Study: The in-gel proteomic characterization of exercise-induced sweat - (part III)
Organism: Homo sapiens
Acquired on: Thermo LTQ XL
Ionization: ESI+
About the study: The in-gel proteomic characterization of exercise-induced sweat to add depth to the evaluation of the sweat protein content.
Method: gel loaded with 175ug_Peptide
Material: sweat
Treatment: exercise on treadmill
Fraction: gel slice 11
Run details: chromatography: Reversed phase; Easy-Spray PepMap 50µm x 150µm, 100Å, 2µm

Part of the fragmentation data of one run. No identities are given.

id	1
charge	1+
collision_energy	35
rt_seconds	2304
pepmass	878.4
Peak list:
[551.4,8]
[579.3,6]
[666.3,7]
[692.4,8]
[719.7,6]
[742.0,12]
[742.9,9]
[752.3,7]
[755.9,9]
[763.7,43]
[764.8,9]
[765.4,33]
[779.5,13]
[785.1,9]
[797.3,7]
[803.7,6]
[818.9,6]
[831.5,10]
[832.3,10]
[833.3,23]
[834.4,15]
[836.5,6]
[838.1,9]
[839.8,11]
[842.1,34]
[843.5,18]
[846.0,6]
[847.3,9]
[850.4,48]
[857.0,10]
[857.8,12]
[859.0,12]
[859.6,51]
[860.4,100]
[861.5,79]
[863.3,7]
//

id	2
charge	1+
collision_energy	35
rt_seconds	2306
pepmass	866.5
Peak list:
[402.3,9]
[403.6,8]
[606.6,6]
[623.4,74]
[624.5,23]
[627.3,7]
[673.3,6]
[691.4,7]
[729.8,8]
[730.7,9]
[744.1,12]
[751.2,6]
[751.9,21]
[752.9,8]
[771.9,7]
[773.1,6]
[781.0,7]
[794.0,5]
[802.2,7]
[803.4,7]
[804.3,11]
[806.6,8]
[820.0,14]
[821.3,21]
[822.2,11]
[823.4,6]
[829.8,14]
[830.7,14]
[831.5,12]
[836.4,6]
[845.8,14]
[847.2,10]
[847.9,100]
[848.7,72]
[849.8,8]
[851.1,11]
//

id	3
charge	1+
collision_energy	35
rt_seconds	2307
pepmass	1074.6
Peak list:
[570.4,21]
[571.3,14]
[572.1,14]
[617.5,16]
[667.3,14]
[683.3,25]
[685.3,24]
[762.1,12]
[769.6,14]
[770.5,13]
[780.1,14]
[780.7,17]
[797.6,20]
[798.4,21]
[815.4,39]
[846.5,36]
[893.5,16]
[911.4,24]
[936.9,19]
[937.9,20]
[952.0,19]
[959.9,37]
[980.7,16]
[1010.9,14]
[1028.0,31]
[1030.1,14]
[1034.2,14]
[1036.8,13]
[1041.7,27]
[1042.5,14]
[1043.4,15]
[1053.8,22]
[1055.9,100]
[1056.7,21]
[1057.6,44]
[1058.9,13]
//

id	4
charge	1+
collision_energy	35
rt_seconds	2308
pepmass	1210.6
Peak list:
[628.3,3]
[702.5,4]
[745.3,3]
[822.9,4]
[824.5,4]
[925.8,3]
[1050.3,4]
[1063.9,3]
[1087.6,4]
[1091.6,3]
[1097.7,4]
[1108.8,4]
[1109.6,6]
[1148.1,4]
[1148.9,6]
[1149.9,4]
[1157.1,4]
[1162.6,3]
[1163.8,8]
[1165.0,5]
[1165.7,41]
[1166.8,19]
[1173.7,4]
[1174.8,15]
[1175.6,4]
[1177.9,3]
[1181.6,9]
[1182.6,19]
[1185.6,7]
[1189.8,7]
[1190.9,6]
[1191.6,68]
[1192.6,100]
[1193.7,38]
[1195.1,3]
[1196.1,4]
//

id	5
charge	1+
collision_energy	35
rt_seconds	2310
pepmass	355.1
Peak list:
[267.0,100]
[285.0,13]
[310.1,2]
[311.1,7]
[319.1,3]
[326.2,2]
[327.0,2]
[334.9,3]
[336.4,15]
[337.1,46]
[338.0,6]
[339.0,5]
//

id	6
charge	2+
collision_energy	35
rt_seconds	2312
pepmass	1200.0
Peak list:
[607.1,16]
[721.4,45]
[722.4,23]
[793.3,15]
[868.5,19]
[925.5,25]
[982.5,17]
[1013.0,18]
[1039.5,55]
[1040.6,48]
[1041.6,52]
[1115.1,30]
[1126.5,87]
[1127.6,37]
[1128.8,18]
[1143.4,30]
[1174.1,20]
[1182.4,100]
[1183.2,46]
[1255.3,26]
[1273.6,18]
[1330.8,38]
[1331.7,39]
[1418.1,25]
[1474.7,18]
[1475.7,22]
[1513.9,16]
[1531.7,27]
[1533.0,24]
[1588.6,64]
[1589.9,52]
[1590.9,20]
[1660.8,15]
[1661.7,20]
[1735.9,24]
[1736.9,41]
//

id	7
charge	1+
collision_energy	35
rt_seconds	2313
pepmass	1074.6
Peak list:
[504.4,14]
[553.6,13]
[569.6,13]
[571.7,21]
[587.4,16]
[617.4,15]
[657.2,12]
[667.5,19]
[683.3,12]
[684.2,18]
[685.0,15]
[702.5,14]
[770.7,12]
[780.0,19]
[797.4,12]
[798.3,30]
[815.5,26]
[846.6,37]
[883.4,14]
[911.5,21]
[928.6,18]
[957.6,12]
[959.9,20]
[987.0,27]
[1015.2,15]
[1027.7,36]
[1030.0,17]
[1037.8,22]
[1038.8,20]
[1041.8,28]
[1049.2,15]
[1051.9,15]
[1053.3,25]
[1055.6,95]
[1056.6,100]
[1057.5,32]
//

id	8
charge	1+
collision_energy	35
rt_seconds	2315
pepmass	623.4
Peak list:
[237.0,4]
[403.3,4]
[422.3,7]
[431.0,5]
[451.0,4]
[487.1,17]
[501.0,8]
[508.8,15]
[527.0,3]
[529.0,20]
[530.0,6]
[534.6,3]
[551.1,4]
[558.8,3]
[559.9,4]
[561.0,10]
[562.2,4]
[563.3,6]
[564.1,3]
[576.4,5]
[577.1,9]
[578.6,13]
[579.3,25]
[580.2,4]
[585.0,6]
[586.9,26]
[588.4,12]
[589.5,7]
[592.6,4]
[594.7,4]
[595.7,3]
[603.1,21]
[604.6,35]
[605.2,100]
[606.1,25]
[614.0,7]
//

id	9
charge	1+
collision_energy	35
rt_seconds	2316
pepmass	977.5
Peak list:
[569.5,5]
[632.4,5]
[633.5,6]
[718.2,4]
[749.0,4]
[750.4,6]
[789.6,4]
[796.2,4]
[798.5,8]
[813.4,5]
[831.5,5]
[841.0,12]
[854.8,7]
[862.8,18]
[895.3,4]
[896.2,4]
[900.4,3]
[912.1,4]
[913.5,100]
[917.5,4]
[921.6,5]
[930.9,4]
[932.5,6]
[933.5,4]
[939.0,4]
[940.9,19]
[947.1,15]
[949.5,4]
[951.1,4]
[955.5,4]
[956.4,7]
[957.2,4]
[958.3,12]
[959.3,48]
[960.5,30]
[963.0,6]
//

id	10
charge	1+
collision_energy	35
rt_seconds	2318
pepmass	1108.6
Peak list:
[465.4,15]
[627.3,22]
[644.4,57]
[763.3,19]
[795.4,13]
[823.6,20]
[874.1,13]
[879.6,19]
[882.6,34]
[937.5,20]
[951.0,12]
[954.6,16]
[971.9,14]
[979.9,24]
[985.9,23]
[994.0,24]
[995.9,19]
[1023.7,31]
[1027.7,14]
[1029.1,12]
[1044.4,12]
[1047.8,14]
[1061.9,13]
[1062.7,13]
[1063.7,24]
[1064.7,24]
[1072.4,19]
[1073.2,21]
[1076.4,17]
[1078.0,25]
[1080.6,14]
[1087.2,15]
[1088.0,25]
[1089.8,97]
[1090.7,100]
[1091.6,73]
//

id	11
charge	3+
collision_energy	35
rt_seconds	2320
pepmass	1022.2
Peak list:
[491.2,9]
[638.3,18]
[661.3,9]
[707.2,8]
[725.3,73]
[726.3,7]
[838.4,60]
[933.6,8]
[950.8,16]
[951.5,67]
[952.6,9]
[967.3,14]
[999.1,9]
[1004.7,16]
[1005.9,8]
[1008.0,10]
[1048.8,22]
[1050.6,8]
[1057.5,78]
[1058.2,30]
[1105.3,25]
[1114.2,79]
[1122.6,8]
[1131.3,19]
[1161.5,13]
[1162.3,21]
[1170.8,100]
[1205.0,8]
[1205.7,9]
[1214.3,21]
[1278.9,11]
[1287.7,20]
[1288.3,8]
[1345.1,9]
[1402.4,21]
[1426.9,9]
//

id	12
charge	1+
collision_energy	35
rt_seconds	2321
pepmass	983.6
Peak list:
[342.2,8]
[359.2,8]
[368.9,8]
[397.1,40]
[455.2,2]
[468.1,19]
[470.3,4]
[488.4,13]
[496.2,91]
[508.2,2]
[587.5,5]
[597.1,4]
[607.2,4]
[621.4,3]
[624.6,7]
[625.2,100]
[700.6,4]
[720.4,4]
[737.8,6]
[738.5,40]
[771.7,2]
[837.4,4]
[867.5,2]
[939.5,2]
[964.5,4]
[965.5,18]
//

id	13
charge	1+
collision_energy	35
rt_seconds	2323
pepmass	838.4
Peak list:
[376.3,4]
[774.4,100]
[819.8,6]
[820.6,4]
[821.4,3]
//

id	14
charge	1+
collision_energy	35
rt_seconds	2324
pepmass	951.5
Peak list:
[376.2,3]
[887.5,100]
[932.9,4]
[933.6,7]
//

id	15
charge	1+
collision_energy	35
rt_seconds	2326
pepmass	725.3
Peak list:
[376.3,5]
[603.1,2]
[611.0,3]
[661.4,100]
[704.9,3]
[706.5,4]
[707.2,13]
[708.4,3]
//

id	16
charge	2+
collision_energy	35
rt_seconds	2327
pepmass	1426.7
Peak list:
[725.4,8]
[838.3,8]
[920.4,5]
[951.7,9]
[1057.7,9]
[1099.3,7]
[1131.6,5]
[1185.5,16]
[1186.4,5]
[1188.1,10]
[1201.5,12]
[1255.6,8]
[1256.3,5]
[1265.8,24]
[1266.8,6]
[1279.1,7]
[1287.8,37]
[1288.6,6]
[1353.6,8]
[1371.6,10]
[1386.3,38]
[1395.0,100]
[1400.2,5]
[1408.6,10]
[1409.6,15]
[1481.5,5]
[1482.1,4]
[1587.7,23]
[1588.5,7]
[1589.2,5]
[1779.1,11]
[1869.0,7]
[1869.9,9]
[1902.0,14]
[1933.7,7]
[1998.0,4]
//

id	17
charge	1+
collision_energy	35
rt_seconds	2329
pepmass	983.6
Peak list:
[342.3,9]
[359.2,7]
[369.0,8]
[396.4,7]
[397.0,42]
[455.3,2]
[468.2,20]
[470.4,5]
[478.3,2]
[488.4,14]
[496.2,99]
[508.0,3]
[587.4,5]
[597.2,3]
[607.3,9]
[621.2,4]
[624.8,22]
[625.4,100]
[692.4,3]
[700.6,3]
[720.3,7]
[738.3,51]
[771.6,5]
[836.8,2]
[837.4,5]
[860.8,2]
[867.7,3]
[868.8,5]
[939.4,3]
[946.8,4]
[948.7,3]
[964.1,4]
[964.9,6]
[965.6,20]
[966.4,3]
[968.1,3]
//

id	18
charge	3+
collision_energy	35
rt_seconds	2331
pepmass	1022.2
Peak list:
[491.3,10]
[638.4,19]
[707.2,8]
[725.4,82]
[803.9,9]
[838.4,46]
[933.5,11]
[951.0,11]
[951.6,66]
[952.6,14]
[967.2,15]
[999.0,10]
[1003.1,8]
[1003.8,25]
[1004.6,19]
[1007.9,14]
[1048.8,17]
[1050.8,8]
[1057.8,100]
[1105.2,26]
[1114.0,34]
[1114.7,32]
[1131.2,11]
[1132.6,10]
[1161.9,18]
[1164.8,9]
[1170.8,97]
[1205.1,14]
[1214.2,28]
[1279.1,8]
[1287.5,13]
[1288.2,18]
[1345.4,14]
[1402.2,17]
[1446.0,9]
[1583.7,9]
//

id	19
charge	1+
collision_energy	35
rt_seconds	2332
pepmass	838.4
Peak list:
[376.2,5]
[715.9,3]
[724.1,4]
[738.4,2]
[757.5,2]
[774.4,100]
[791.8,2]
[802.1,4]
[819.2,3]
[819.9,11]
[820.6,8]
[821.5,2]
//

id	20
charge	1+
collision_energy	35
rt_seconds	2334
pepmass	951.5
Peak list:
[376.3,3]
[828.7,3]
[836.7,3]
[856.6,3]
[885.1,2]
[887.5,100]
[915.0,2]
[932.6,8]
[933.6,12]
[934.6,4]
//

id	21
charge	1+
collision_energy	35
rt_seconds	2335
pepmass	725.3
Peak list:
[376.2,6]
[589.0,4]
[602.8,3]
[611.2,5]
[631.0,5]
[661.4,100]
[678.9,2]
[681.0,5]
[687.1,3]
[689.0,7]
[704.9,3]
[707.1,30]
[708.2,7]
//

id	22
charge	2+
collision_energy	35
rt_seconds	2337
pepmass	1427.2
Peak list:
[661.3,10]
[725.3,9]
[774.8,10]
[1057.7,10]
[1099.3,11]
[1122.2,11]
[1185.6,16]
[1202.1,7]
[1255.9,11]
[1265.7,33]
[1279.3,14]
[1287.9,39]
[1293.1,7]
[1353.5,14]
[1371.7,8]
[1377.4,13]
[1381.2,11]
[1385.3,30]
[1386.0,29]
[1395.0,100]
[1400.3,10]
[1403.5,7]
[1408.5,13]
[1409.5,25]
[1570.3,7]
[1587.4,11]
[1588.2,8]
[1589.1,7]
[1667.8,20]
[1668.9,13]
[1779.0,7]
[1870.0,8]
[1902.0,12]
[1915.1,8]
[1932.8,16]
[1933.6,11]
//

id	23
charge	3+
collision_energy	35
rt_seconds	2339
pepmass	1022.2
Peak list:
[638.3,21]
[725.3,74]
[726.4,25]
[804.4,10]
[838.4,56]
[839.5,17]
[933.6,10]
[951.4,78]
[952.5,27]
[958.2,11]
[967.0,9]
[986.4,12]
[999.1,12]
[1001.5,12]
[1004.0,15]
[1004.8,21]
[1007.9,10]
[1049.0,22]
[1057.8,100]
[1105.3,29]
[1114.1,61]
[1114.8,25]
[1131.1,11]
[1131.8,18]
[1161.9,23]
[1170.6,53]
[1171.2,53]
[1214.2,21]
[1214.9,17]
[1279.0,14]
[1287.9,33]
[1345.3,18]
[1402.3,11]
[1403.0,14]
[1446.1,13]
[1583.8,10]
//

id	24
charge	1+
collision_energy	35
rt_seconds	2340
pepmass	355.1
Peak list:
[227.1,2]
[261.1,3]
[267.0,100]
[269.1,3]
[284.3,2]
[285.0,12]
[291.1,2]
[309.2,2]
[311.1,7]
[314.0,2]
[319.3,3]
[326.4,2]
[327.1,2]
[335.0,4]
[336.3,8]
[337.1,47]
[338.2,8]
[339.2,4]
[355.1,5]
//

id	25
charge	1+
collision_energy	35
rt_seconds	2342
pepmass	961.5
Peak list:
[343.0,15]
[373.4,17]
[441.2,17]
[458.2,36]
[504.4,27]
[526.2,18]
[554.2,29]
[570.5,32]
[571.4,30]
[572.3,24]
[589.2,38]
[617.4,70]
[639.1,13]
[640.0,17]
[657.3,32]
[667.1,54]
[683.4,14]
[684.4,38]
[685.4,86]
[700.2,16]
[702.3,100]
[732.4,14]
[780.2,20]
[797.3,16]
[798.3,59]
[815.5,44]
[824.8,14]
[846.7,97]
[896.7,14]
[897.7,31]
[915.0,17]
[924.8,15]
[940.7,16]
[942.9,67]
[943.8,34]
[944.6,47]
//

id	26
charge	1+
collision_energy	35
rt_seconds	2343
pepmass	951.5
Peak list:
[376.3,2]
[814.7,3]
[829.0,4]
[836.8,14]
[856.7,3]
[857.7,3]
[887.5,100]
[904.7,3]
[907.6,3]
[915.1,4]
[921.5,2]
[932.6,12]
[933.4,17]
[934.4,6]
[935.8,2]
[936.6,3]
//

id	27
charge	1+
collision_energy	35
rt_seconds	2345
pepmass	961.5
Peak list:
[373.4,12]
[413.1,15]
[441.1,10]
[458.1,15]
[473.4,11]
[496.2,10]
[504.4,15]
[526.2,19]
[554.3,21]
[571.2,11]
[572.0,44]
[589.4,32]
[617.5,51]
[657.2,26]
[667.2,50]
[674.3,11]
[683.4,14]
[684.6,56]
[685.4,57]
[702.3,100]
[732.5,13]
[770.3,16]
[797.6,10]
[798.5,34]
[815.5,22]
[825.0,10]
[838.9,11]
[846.6,85]
[897.3,28]
[924.9,18]
[932.1,11]
[941.1,13]
[942.8,57]
[943.6,27]
[944.6,58]
[946.3,10]
//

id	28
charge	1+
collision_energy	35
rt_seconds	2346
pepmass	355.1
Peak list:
[232.8,2]
[267.0,100]
[269.1,3]
[284.4,2]
[285.0,11]
[291.1,2]
[299.0,3]
[310.3,3]
[311.1,7]
[312.0,2]
[319.1,3]
[326.0,2]
[327.0,3]
[335.0,3]
[336.3,11]
[337.0,56]
[338.0,4]
[339.1,3]
[354.8,6]
//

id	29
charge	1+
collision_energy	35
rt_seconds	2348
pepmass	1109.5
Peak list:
[465.2,6]
[610.4,5]
[627.4,7]
[628.3,5]
[644.3,22]
[645.4,20]
[763.5,10]
[764.5,6]
[781.2,5]
[822.7,5]
[823.6,11]
[880.7,14]
[881.7,14]
[882.5,10]
[883.6,15]
[894.3,9]
[938.5,16]
[972.8,7]
[995.0,11]
[996.5,6]
[1014.8,6]
[1047.7,9]
[1063.1,9]
[1064.6,11]
[1065.5,5]
[1073.0,11]
[1074.6,9]
[1077.6,5]
[1081.9,18]
[1086.4,5]
[1087.6,12]
[1089.3,5]
[1090.5,36]
[1091.5,100]
[1092.5,34]
[1094.6,8]
//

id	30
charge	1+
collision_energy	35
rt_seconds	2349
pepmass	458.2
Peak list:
[229.0,9]
[230.1,6]
[233.0,8]
[324.9,5]
[327.2,4]
[337.0,4]
[343.3,9]
[344.4,11]
[345.3,41]
[355.2,8]
[356.1,4]
[363.9,9]
[365.1,4]
[368.2,4]
[373.2,7]
[383.9,4]
[395.2,4]
[398.6,8]
[412.0,10]
[413.1,15]
[414.1,17]
[415.1,42]
[417.1,7]
[420.1,4]
[421.8,12]
[422.5,9]
[423.3,11]
[429.0,6]
[430.2,34]
[431.4,6]
[437.4,6]
[438.3,6]
[439.5,35]
[440.1,100]
[441.1,42]
[457.9,8]
//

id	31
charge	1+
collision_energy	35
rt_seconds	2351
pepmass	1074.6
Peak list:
[667.3,11]
[683.2,10]
[684.7,10]
[685.4,13]
[702.4,11]
[780.5,10]
[797.5,17]
[798.5,14]
[815.7,11]
[846.5,26]
[867.3,12]
[893.6,12]
[911.6,10]
[928.0,19]
[959.7,10]
[987.1,13]
[1007.9,12]
[1028.0,11]
[1029.1,12]
[1032.7,10]
[1036.2,10]
[1037.8,14]
[1041.5,18]
[1042.3,13]
[1043.5,16]
[1044.5,11]
[1046.7,18]
[1047.7,15]
[1052.5,13]
[1053.7,11]
[1055.0,14]
[1056.0,100]
[1056.8,21]
[1057.6,17]
[1058.9,12]
[1059.7,18]
//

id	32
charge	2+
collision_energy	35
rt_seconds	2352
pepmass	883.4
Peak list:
[637.5,25]
[644.3,11]
[645.2,9]
[692.4,9]
[708.2,9]
[711.2,9]
[722.9,10]
[746.9,28]
[760.8,21]
[765.5,17]
[766.5,11]
[769.0,36]
[788.8,10]
[797.0,11]
[820.1,10]
[820.9,10]
[823.8,12]
[836.9,24]
[838.6,15]
[839.5,17]
[841.2,9]
[845.0,10]
[846.8,35]
[847.5,16]
[852.9,11]
[855.6,13]
[862.5,9]
[863.2,16]
[864.7,100]
[865.5,97]
[866.2,18]
[867.0,9]
[983.3,9]
[1085.8,9]
[1113.6,12]
[1227.6,9]
//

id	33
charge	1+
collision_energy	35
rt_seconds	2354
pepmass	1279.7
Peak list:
[452.3,9]
[453.2,15]
[549.4,10]
[564.3,26]
[566.4,15]
[567.6,7]
[568.4,20]
[660.3,11]
[677.5,9]
[693.4,12]
[694.3,10]
[695.4,29]
[712.0,36]
[712.6,100]
[807.4,11]
[823.5,26]
[824.5,10]
[841.6,35]
[890.5,20]
[907.6,14]
[952.6,8]
[970.6,24]
[992.6,8]
[1002.9,15]
[1003.7,20]
[1020.6,83]
[1069.6,18]
[1105.6,7]
[1115.5,10]
[1116.6,28]
[1133.6,50]
[1151.6,11]
[1243.9,10]
[1260.8,16]
[1261.8,54]
[1262.8,92]
//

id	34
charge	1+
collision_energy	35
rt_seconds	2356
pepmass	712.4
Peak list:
[226.0,15]
[340.2,39]
[341.2,17]
[425.3,28]
[435.2,7]
[436.2,23]
[453.2,99]
[470.4,8]
[487.5,24]
[521.4,20]
[531.7,6]
[532.5,22]
[538.4,38]
[548.7,15]
[549.3,54]
[566.3,68]
[576.2,7]
[584.0,6]
[584.6,8]
[589.9,12]
[598.1,12]
[599.2,8]
[615.5,6]
[618.9,7]
[625.5,16]
[648.9,6]
[668.0,8]
[669.1,9]
[676.1,25]
[676.9,7]
[677.6,29]
[692.0,13]
[693.3,16]
[694.2,100]
[695.3,42]
[703.6,7]
//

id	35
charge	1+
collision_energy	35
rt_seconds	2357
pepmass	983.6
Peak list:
[342.3,13]
[359.2,5]
[369.2,9]
[397.0,48]
[468.1,23]
[488.3,15]
[496.2,96]
[597.3,5]
[607.3,6]
[624.7,12]
[625.4,100]
[678.6,4]
[720.5,5]
[738.3,52]
[754.4,4]
[811.5,6]
[837.3,11]
[846.9,6]
[861.5,5]
[867.7,7]
[868.8,13]
[879.5,5]
[883.0,5]
[917.2,4]
[925.5,5]
[926.5,5]
[939.1,5]
[939.9,7]
[947.5,6]
[961.5,5]
[963.0,7]
[964.5,17]
[965.5,67]
[966.7,15]
[969.1,5]
[971.0,7]
//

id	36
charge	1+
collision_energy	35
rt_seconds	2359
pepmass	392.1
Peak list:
[120.1,4]
[216.9,15]
[235.1,19]
[245.1,45]
[249.1,6]
[262.4,9]
[263.2,100]
[269.2,3]
[277.2,8]
[278.3,4]
[279.3,3]
[307.1,5]
[320.1,5]
[331.9,6]
[333.1,3]
[345.4,3]
[346.3,6]
[347.1,9]
[348.1,12]
[349.1,10]
[350.0,4]
[351.1,14]
[354.0,3]
[355.3,4]
[356.1,11]
[357.1,4]
[362.3,3]
[363.2,9]
[364.1,24]
[368.7,3]
[371.0,9]
[372.3,8]
[373.2,35]
[374.0,87]
[375.0,24]
[392.0,10]
//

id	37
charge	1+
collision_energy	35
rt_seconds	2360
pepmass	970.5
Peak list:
[453.3,6]
[549.1,5]
[564.2,6]
[566.6,4]
[693.3,17]
[694.5,5]
[695.5,4]
[711.5,9]
[712.5,44]
[779.4,4]
[789.5,5]
[807.5,5]
[823.7,5]
[824.5,8]
[834.0,7]
[844.0,4]
[847.9,12]
[855.9,15]
[871.3,4]
[904.0,4]
[906.9,9]
[922.4,4]
[923.9,6]
[931.9,5]
[933.1,7]
[934.0,10]
[935.5,5]
[938.7,5]
[939.4,4]
[942.4,7]
[946.7,4]
[948.3,5]
[949.2,4]
[951.7,27]
[952.5,100]
[953.6,16]
//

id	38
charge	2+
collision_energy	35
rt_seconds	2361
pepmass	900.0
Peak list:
[640.6,17]
[712.6,16]
[713.4,15]
[754.2,10]
[763.9,23]
[765.0,9]
[770.7,9]
[777.9,42]
[778.7,28]
[784.7,14]
[786.0,23]
[806.1,9]
[829.7,11]
[834.0,26]
[841.0,14]
[841.7,9]
[842.7,30]
[854.1,23]
[856.7,10]
[861.9,9]
[863.3,21]
[864.1,33]
[869.5,17]
[870.5,11]
[872.6,9]
[879.4,17]
[880.2,20]
[881.5,61]
[882.2,100]
[883.2,57]
[970.6,22]
[1069.6,15]
[1087.5,10]
[1279.7,97]
[1280.8,81]
[1281.7,21]
//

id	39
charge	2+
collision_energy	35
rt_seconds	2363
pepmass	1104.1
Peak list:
[819.8,11]
[924.9,12]
[932.2,20]
[933.3,11]
[934.2,10]
[940.7,10]
[957.6,10]
[973.9,12]
[974.7,11]
[983.3,16]
[989.2,22]
[990.3,19]
[998.7,13]
[1024.9,9]
[1029.9,9]
[1030.8,19]
[1033.7,10]
[1037.8,11]
[1038.6,16]
[1039.4,34]
[1040.3,17]
[1045.9,15]
[1047.0,27]
[1047.9,84]
[1054.8,54]
[1060.0,13]
[1062.7,9]
[1068.7,10]
[1073.3,20]
[1077.7,19]
[1081.6,28]
[1082.3,12]
[1086.0,42]
[1086.6,57]
[1087.3,100]
[1090.4,50]
//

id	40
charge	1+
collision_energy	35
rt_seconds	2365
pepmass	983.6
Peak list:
[342.3,4]
[359.3,7]
[368.8,7]
[397.0,36]
[468.0,22]
[488.3,13]
[496.1,84]
[607.4,7]
[621.3,5]
[625.2,100]
[720.2,5]
[738.4,46]
[755.5,4]
[837.5,8]
[847.1,13]
[860.3,8]
[861.1,9]
[867.5,9]
[868.7,16]
[869.5,6]
[890.1,5]
[936.8,7]
[937.9,4]
[939.2,9]
[946.5,7]
[947.5,10]
[951.5,4]
[952.3,4]
[953.5,5]
[961.1,5]
[962.2,4]
[963.1,7]
[964.5,21]
[965.4,46]
[966.6,10]
[968.6,6]
//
